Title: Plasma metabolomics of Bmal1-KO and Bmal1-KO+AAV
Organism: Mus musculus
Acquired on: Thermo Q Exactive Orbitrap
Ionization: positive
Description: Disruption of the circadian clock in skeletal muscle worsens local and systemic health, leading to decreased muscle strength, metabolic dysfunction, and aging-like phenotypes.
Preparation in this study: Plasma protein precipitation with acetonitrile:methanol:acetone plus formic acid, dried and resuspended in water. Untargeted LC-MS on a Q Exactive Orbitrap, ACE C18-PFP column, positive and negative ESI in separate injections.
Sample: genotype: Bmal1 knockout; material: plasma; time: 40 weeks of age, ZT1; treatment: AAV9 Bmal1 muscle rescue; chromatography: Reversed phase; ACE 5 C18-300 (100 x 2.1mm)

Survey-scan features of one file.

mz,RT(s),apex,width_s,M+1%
160.075,565,1.2e5,3,13
277.117,566,1.5e5,2,19
293.076,566,1.2e5,3,19
188.128,569,1.2e5,3,-
148.075,569,9.1e5,3,10
81.521,569,3.9e5,4,-
109.101,570,4.9e5,7,10
173.117,570,2.5e5,3,12
195.099,570,1.5e5,5,-
220.136,570,2.9e5,3,11
239.161,570,2.0e5,4,12
660.021,571,1.5e5,3,106
578.320,572,2.7e5,3,92
247.000,572,2.5e5,3,11
323.036,572,1.6e5,3,16
183.079,572,1.4e5,9,-
179.104,572,1.4e5,5,-
436.159,572,5.3e5,3,24
243.101,572,4.1e5,3,16
383.111,572,1.3e5,3,26
441.114,572,1.3e5,3,25
479.752,574,3.7e5,3,52
228.062,574,2.5e5,3,12
544.638,574,3.5e5,4,85
81.521,574,4.0e5,6,-
265.142,575,1.2e5,3,-
251.161,576,1.2e5,4,-
239.138,577,1.8e5,3,16
81.521,578,4.5e5,4,-
81.521,581,3.9e5,2,-
218.211,582,6.8e5,3,13
239.125,582,1.2e5,7,-
141.091,583,7.9e5,7,9
165.091,583,1.4e5,5,-
81.521,584,4.4e5,5,-
161.096,591,1.3e5,4,-
178.035,592,1.5e5,7,-
367.021,593,1.2e5,4,19
200.128,593,1.0e6,3,11
143.106,593,4.5e5,7,9
125.096,593,4.4e5,4,9
81.521,594,4.3e5,2,-
91.028,595,1.7e5,226,-
118.065,595,1.7e5,3,9
111.081,596,4.4e5,7,7
167.106,596,3.0e5,7,12
207.099,596,1.3e5,6,-
156.042,596,5.8e5,37,-
81.521,596,4.4e5,3,-
185.117,596,4.1e5,6,10
230.174,596,1.2e5,6,12
202.143,596,1.3e5,6,-
261.111,596,1.2e5,3,17
286.200,596,1.2e5,3,18
253.179,597,1.7e5,217,-
233.078,597,5.3e5,3,12
149.059,597,2.6e5,4,9
211.096,597,1.5e5,3,-
123.040,597,1.5e5,142,-
135.080,598,4.2e5,3,10
215.127,600,1.9e5,3,12
203.127,602,2.6e5,3,-
536.294,602,2.0e5,3,69
81.521,602,4.8e5,5,-
130.065,603,3.9e5,3,-
122.547,603,4.9e5,16,-
175.169,605,1.8e5,3,10
157.158,605,1.4e5,3,14
231.076,605,1.3e5,3,16
349.236,606,3.3e5,3,23
200.200,607,1.4e5,3,13
530.828,608,1.5e5,3,68
293.076,608,2.2e5,3,14
81.521,609,4.1e5,1,-
141.127,609,2.4e5,9,-
183.101,609,3.5e5,4,11
143.064,609,2.6e5,3,-
201.111,610,1.2e5,4,-
199.132,610,2.2e5,8,-
327.190,610,3.1e5,3,22
107.049,611,3.2e5,3,6
162.031,611,9.8e5,3,15
248.052,611,6.5e5,2,12
162.054,611,5.4e5,3,-
585.240,611,4.8e5,2,37
152.560,611,3.6e5,3,-
121.065,611,3.3e5,4,-
91.054,611,2.6e5,4,7
164.069,611,2.2e5,3,-
223.049,611,2.1e5,3,24
208.059,611,2.0e5,2,-
140.036,611,1.8e5,3,-
563.258,611,1.4e5,2,32
882.332,611,1.2e5,2,60
153.026,611,8.7e5,3,14
607.222,611,8.4e5,2,29
81.521,611,4.4e5,3,-
151.544,611,3.6e5,3,-
326.096,611,3.1e5,4,-
118.065,611,2.8e5,2,-
245.043,611,2.5e5,2,22
252.156,611,1.4e5,2,-
70.013,611,1.4e5,83,-
77.039,611,1.2e5,2,-
629.205,611,1.7e5,2,36
230.174,611,1.4e5,3,-
212.165,611,1.2e5,3,-
310.200,612,2.2e5,2,18
216.195,612,2.2e5,2,-
84.064,612,2.1e5,4,-
155.106,613,6.9e5,5,10
81.521,613,4.0e5,1,-
238.177,613,1.3e5,2,-
265.081,613,7.1e5,3,13
221.091,613,4.6e5,3,11
169.122,613,3.8e5,14,11
203.081,613,3.7e5,3,13
209.114,613,2.7e5,2,12
247.070,613,2.0e5,2,14
213.148,613,1.6e5,3,-
187.132,613,4.3e5,3,12
157.122,614,5.6e5,5,10
156.138,614,1.6e5,3,-
202.143,614,6.1e5,3,10
195.137,617,6.4e5,3,13
135.117,617,3.1e5,3,11
81.521,619,4.7e5,6,-
197.117,620,1.3e5,4,-
143.996,621,1.4e5,81,-
213.146,623,2.8e5,3,11
191.164,623,3.6e5,3,11
171.137,625,9.1e5,3,10
193.120,625,1.9e5,3,-
81.521,625,4.5e5,2,-
81.521,627,4.3e5,2,-
122.547,629,8.7e5,1,-
114.558,629,1.2e5,1,-
73.532,629,1.2e5,45,-
81.521,629,4.6e5,2,-
130.050,629,1.3e5,3,-
81.521,632,5.0e5,3,-
135.101,633,1.7e5,225,-
193.120,633,1.5e5,4,-
81.521,633,4.5e5,6,-
237.147,634,1.2e5,7,16
310.200,635,1.2e5,3,20
156.042,637,5.6e5,34,-
217.143,637,3.4e5,3,12
199.132,637,2.4e5,3,13
229.143,639,2.2e5,4,-
81.521,640,5.4e5,3,-
123.080,640,3.1e5,5,-
211.132,640,1.2e5,13,12
299.109,640,7.6e5,3,13
277.127,640,5.3e5,3,13
203.091,640,2.1e5,3,9
185.153,640,1.9e5,6,12
322.185,640,1.6e5,3,20
167.143,640,1.4e5,6,11
213.148,640,5.3e5,3,14
231.158,640,1.2e5,3,-
248.167,640,2.0e5,3,17
253.141,640,1.4e5,4,-
227.200,641,1.5e5,3,18
267.192,641,1.2e5,3,18
155.106,641,7.9e5,5,11
244.190,642,9.0e5,3,14
226.179,642,7.1e5,3,14
266.172,642,2.5e5,3,15
81.521,643,4.7e5,1,-
123.040,643,1.5e5,82,13
172.075,644,2.3e5,3,-
189.078,644,1.4e5,3,-
193.120,644,1.2e5,4,-
223.169,645,1.3e5,3,15
149.059,648,3.1e5,3,10
131.049,648,1.8e5,3,12
227.163,648,2.6e5,3,14
230.174,648,1.2e5,7,14
237.086,650,1.7e5,3,13
167.070,652,6.2e5,3,9
81.521,652,4.4e5,2,-
199.180,653,1.5e5,3,14
130.050,654,3.3e5,3,7
201.148,655,4.3e5,3,13
224.127,655,4.4e5,3,13
211.096,656,7.4e5,3,11
81.521,657,5.1e5,7,-
95.044,657,2.4e5,84,-
111.519,657,2.0e5,160,-
268.224,658,1.4e5,3,14
109.065,658,1.4e5,5,-
151.111,658,2.5e5,136,11
166.086,658,1.6e5,3,10
228.159,659,1.2e5,3,12
202.216,660,3.0e5,3,13
199.132,660,1.6e5,10,14
201.148,662,1.7e5,3,14
81.521,663,5.2e5,5,-
147.068,664,1.6e5,3,-
112.076,664,5.5e5,3,7
158.081,664,4.0e5,3,7
254.135,664,3.2e5,2,12
126.555,664,2.0e5,3,-
276.117,664,1.9e5,3,14
86.097,664,4.6e5,3,6
135.560,664,2.7e5,3,-
169.122,665,4.0e5,5,12
261.109,666,2.0e5,4,-
331.247,667,3.8e5,3,20
295.226,667,3.0e5,3,19
353.229,667,1.2e5,3,-
346.167,668,5.2e5,3,20
512.334,669,1.6e5,3,27
104.107,669,1.5e5,7,-
231.158,669,4.9e5,3,13
213.148,669,3.0e5,5,13
167.143,669,1.6e5,5,11
235.130,671,1.3e5,4,12
261.109,673,3.7e5,3,14
239.127,673,1.8e5,4,8
163.075,673,1.8e5,5,12
279.231,674,1.2e5,4,19
331.247,674,6.4e5,3,20
295.226,674,1.6e5,3,25
353.229,674,1.5e5,3,20
313.236,674,1.5e5,3,-
155.143,675,2.1e5,12,-
243.158,675,1.5e5,3,12
181.158,675,1.5e5,3,14
185.153,675,9.4e5,3,11
365.169,675,7.5e5,3,16
207.135,675,2.4e5,4,11
327.140,675,1.7e5,3,16
381.143,675,1.4e5,3,-
192.138,676,6.9e5,3,14
81.521,676,4.8e5,3,-
195.174,676,2.5e5,3,16
177.163,676,1.8e5,3,15
231.137,677,3.1e5,3,12
181.085,678,5.4e5,3,11
373.273,678,4.5e5,3,26
426.320,678,3.9e5,3,25
209.091,678,1.8e5,3,11
274.183,678,2.5e5,3,17
355.262,678,2.2e5,3,30
253.081,678,2.1e5,3,12
81.521,680,4.3e5,2,-
134.045,681,2.4e5,3,-
223.132,681,1.3e5,3,-
81.521,682,4.8e5,4,-
203.200,682,2.5e5,3,14
185.189,682,1.3e5,3,12
272.185,682,1.5e5,5,16
183.138,683,2.8e5,6,11
81.521,686,4.7e5,2,-
228.159,687,2.3e5,3,15
229.199,688,1.4e5,14,-
201.184,688,3.8e5,3,12
237.146,688,2.3e5,5,15
134.045,688,2.1e5,3,-
81.521,688,4.6e5,2,-
104.030,688,1.2e5,82,-
228.195,689,1.0e6,14,-
101.071,689,1.5e5,82,-
250.177,690,7.4e5,12,-
167.012,690,6.2e5,82,6
266.151,690,1.5e5,11,-
228.231,691,6.3e5,3,15
252.158,691,1.8e5,3,14
104.107,692,2.1e5,3,-
81.521,693,5.0e5,4,-
215.164,693,4.1e5,3,12
225.196,693,2.0e5,3,-
229.121,693,3.9e5,2,-
239.163,694,3.2e5,3,16
261.145,694,1.3e5,1,-
79.054,694,1.3e5,1,-
145.530,694,1.9e5,3,-
154.535,694,1.3e5,3,-
207.174,694,1.2e5,220,-
151.533,694,1.2e5,1,-
862.346,695,3.4e5,2,55
884.328,695,2.5e5,2,49
569.214,695,1.7e5,2,-
840.355,695,1.4e5,2,34
190.085,695,8.3e5,3,12
597.214,695,7.9e5,2,35
77.039,695,4.5e5,1,-
156.071,695,3.0e5,4,-
84.064,695,2.7e5,2,-
333.583,695,2.2e5,2,39
326.075,695,1.7e5,2,-
157.553,695,1.6e5,3,-
613.187,695,1.2e5,2,-
144.563,695,6.1e5,4,-
229.048,695,3.5e5,2,-
185.059,695,2.8e5,2,-
591.207,695,2.0e5,3,39
79.054,695,1.9e5,1,-
289.048,695,1.6e5,2,-
154.033,695,8.5e5,4,-
232.057,695,6.8e5,2,-
207.054,695,4.8e5,3,25
107.049,695,4.7e5,3,6
91.054,695,4.1e5,3,-
304.094,695,3.7e5,2,-
148.076,695,3.5e5,3,-
121.078,695,2.3e5,3,-
834.345,695,2.3e5,3,50
132.038,695,1.9e5,3,-
123.033,695,1.6e5,3,-
104.062,695,1.4e5,3,-
223.096,695,1.4e5,4,-
553.246,695,1.4e5,2,-
207.112,695,1.4e5,3,-
249.562,695,1.2e5,2,-
118.065,695,9.3e5,3,-
143.547,695,6.4e5,4,-
192.065,695,4.6e5,2,-
253.142,695,2.3e5,3,-
636.225,696,3.0e5,2,34
181.121,696,2.7e5,4,-
614.243,696,1.0e6,2,43
271.069,696,2.9e5,2,-
349.111,696,2.7e5,2,-
135.558,696,2.2e5,3,-
592.260,696,1.9e5,1,37
74.024,696,1.3e5,2,-
343.104,696,9.1e5,3,-
187.086,696,5.1e5,3,-
653.254,696,3.7e5,2,40
631.271,696,3.6e5,2,40
220.182,696,1.3e5,101,-
145.064,696,1.3e5,4,-
226.560,696,1.3e5,2,-
152.551,696,1.2e5,3,-
301.074,696,1.2e5,3,-
170.059,696,1.4e5,3,-
609.289,696,1.3e5,2,19
132.081,696,4.4e5,2,7
164.534,696,2.0e5,3,-
203.081,696,1.9e5,3,-
117.057,696,1.9e5,1,-
345.110,696,1.5e5,3,-
185.046,696,1.3e5,3,-
279.092,697,9.1e5,2,21
144.081,697,3.4e5,3,6
147.068,697,2.2e5,3,-
344.107,697,1.6e5,3,-
304.140,697,1.5e5,2,-
204.138,697,1.4e5,216,-
350.206,697,4.0e5,3,23
123.040,698,1.3e5,86,-
163.052,698,1.3e5,3,-
81.521,698,4.7e5,3,-
227.164,699,3.8e5,4,13
115.112,699,1.7e5,9,-
343.295,699,1.3e5,3,21
245.174,699,4.1e5,3,13
172.169,699,1.8e5,3,-
91.028,699,1.4e5,81,-
215.164,700,1.7e5,9,14
251.127,700,1.2e5,3,15
167.143,700,3.0e5,4,11
185.153,701,5.6e5,6,13
207.135,701,2.3e5,3,12
195.138,701,1.7e5,5,13
151.075,702,4.7e5,4,9
502.292,704,1.3e5,6,26
81.521,705,4.7e5,6,-
73.532,706,1.2e5,91,-
157.083,707,1.2e5,86,-
560.333,707,1.4e5,3,29
81.070,707,3.6e5,4,7
257.174,707,1.2e5,3,18
295.225,708,2.2e5,4,18
584.333,708,1.3e5,3,33
145.122,709,5.5e5,3,9
331.247,709,5.5e5,4,21
289.236,709,5.1e5,3,17
73.065,709,3.2e5,3,-
353.229,709,1.8e5,4,19
313.236,709,1.7e5,4,19
300.198,710,4.9e5,3,20
255.158,710,3.0e5,3,15
272.185,710,1.2e5,3,16
473.325,710,1.6e5,3,35
213.148,710,1.6e5,7,-
225.148,711,2.1e5,3,14
348.200,711,1.2e5,3,20
560.333,712,6.1e5,3,33
104.107,713,1.0e6,3,6
584.333,713,3.4e5,3,33
81.521,714,4.8e5,4,-
447.309,714,1.4e5,3,31
254.174,715,1.5e5,3,16
245.116,717,2.0e5,3,17
237.148,717,1.8e5,3,14
378.239,717,1.3e5,3,24
